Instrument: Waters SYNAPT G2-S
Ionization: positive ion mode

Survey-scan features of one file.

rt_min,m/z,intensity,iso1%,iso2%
0.21,140.0679,5.9e3,-,-
0.35,156.0418,6.1e3,9,-
0.56,113.9636,6.5e4,5,6
0.56,139.9875,1.4e4,-,-
0.56,141.9584,1.2e4,-,-
0.56,116.9718,9.5e3,-,-
0.56,97.9687,4.8e3,-,-
0.60,226.9516,8.6e3,-,-
0.60,150.1122,5.4e3,-,-
0.60,301.0742,4.8e3,-,-
0.63,397.1944,2.3e5,19,-
0.63,130.1589,2.1e5,9,-
0.63,379.1846,2.9e4,22,-
0.63,365.1041,1.6e4,-,-
0.63,88.1119,1.4e4,-,-
0.63,375.1839,7.1e3,-,-
0.63,655.3476,5.3e3,-,-
0.63,821.3051,5.2e3,-,-
0.63,611.3221,5.0e3,-,-
0.67,375.2127,3.5e6,20,3
0.67,261.1300,1.5e5,10,2
0.67,305.1562,1.3e5,13,2
0.67,349.1823,8.5e4,13,-
0.67,217.1040,7.6e4,9,8
0.67,242.2835,6.0e4,19,-
0.67,393.2079,4.2e4,22,-
0.67,244.2625,4.0e4,16,-
0.67,802.3290,3.1e4,65,22
0.67,389.1913,2.2e4,22,-
0.67,437.2341,2.1e4,22,-
0.67,781.3536,1.9e4,42,-
0.67,457.2461,1.8e4,-,-
0.67,230.2471,1.6e4,-,-
0.67,288.2887,1.5e4,-,-
0.67,373.1972,1.5e4,-,-
0.67,391.2084,1.3e4,28,-
0.67,272.2939,1.3e4,-,-
0.67,481.2599,1.3e4,24,-
0.67,397.1336,1.2e4,-,-
0.67,653.3327,1.2e4,33,-
0.67,609.3068,1.2e4,32,-
0.67,525.2843,1.1e4,-,-
0.67,565.2809,9.9e3,35,-
0.67,334.2364,9.7e3,-,-
0.67,697.3583,9.5e3,37,-
0.67,569.3114,9.5e3,29,-
0.67,499.2929,9.5e3,-,-
0.67,258.2779,9.3e3,-,-
0.67,332.3297,9.2e3,-,-
0.67,173.0780,8.5e3,-,-
0.67,780.3488,8.4e3,-,-
0.67,228.2679,7.8e3,-,-
0.67,304.2837,7.5e3,-,-
0.67,399.1310,7.1e3,-,-
0.67,613.3377,7.1e3,-,-
0.67,521.2547,7.0e3,-,-
0.67,304.2985,6.1e3,-,-
0.67,438.1601,5.9e3,-,-
0.67,785.3280,5.8e3,-,-
0.67,785.4095,5.5e3,-,-
0.67,316.3196,4.7e3,-,-
0.71,299.1995,1.7e6,19,2
0.71,317.2100,1.5e6,19,2
0.71,335.2205,7.0e5,19,3
0.71,759.3735,5.8e5,42,35
0.71,722.3447,4.7e5,56,15
0.71,281.1890,3.1e5,20,2
0.71,741.3620,1.7e5,37,22
0.71,693.3913,1.6e5,39,9
0.71,271.2047,1.5e5,18,3
0.71,743.4001,1.3e5,41,12
0.71,289.2152,1.1e5,19,-
0.71,265.2151,1.1e5,16,-
0.71,740.3556,1.0e5,-,-
0.71,391.1851,9.8e4,20,7
0.71,291.1944,9.6e4,18,-
0.71,354.1939,9.3e4,46,-
0.71,273.1839,8.0e4,18,-
0.71,245.1892,7.5e4,18,-
0.71,763.3713,6.4e4,37,22
0.71,215.1423,6.0e4,14,-
0.71,263.1996,5.8e4,17,-
0.71,257.1891,5.8e4,19,-
0.71,247.2047,5.4e4,19,-
0.71,371.1291,5.0e4,25,-
0.71,201.1268,5.0e4,15,-
0.71,758.3752,4.5e4,-,-
0.71,253.1943,4.4e4,18,-
0.71,229.1944,4.2e4,17,-
0.71,255.1735,4.0e4,19,-
0.71,227.1787,3.7e4,18,-
0.71,725.3907,3.7e4,40,-
0.71,757.3752,3.5e4,-,-
0.71,704.3344,2.8e4,72,-
0.71,189.0903,2.6e4,-,-
0.71,675.3808,2.6e4,43,-
0.71,720.3489,2.6e4,54,-
0.71,813.2903,2.4e4,59,33
0.71,412.1548,2.3e4,-,-
0.71,727.4222,2.2e4,51,41
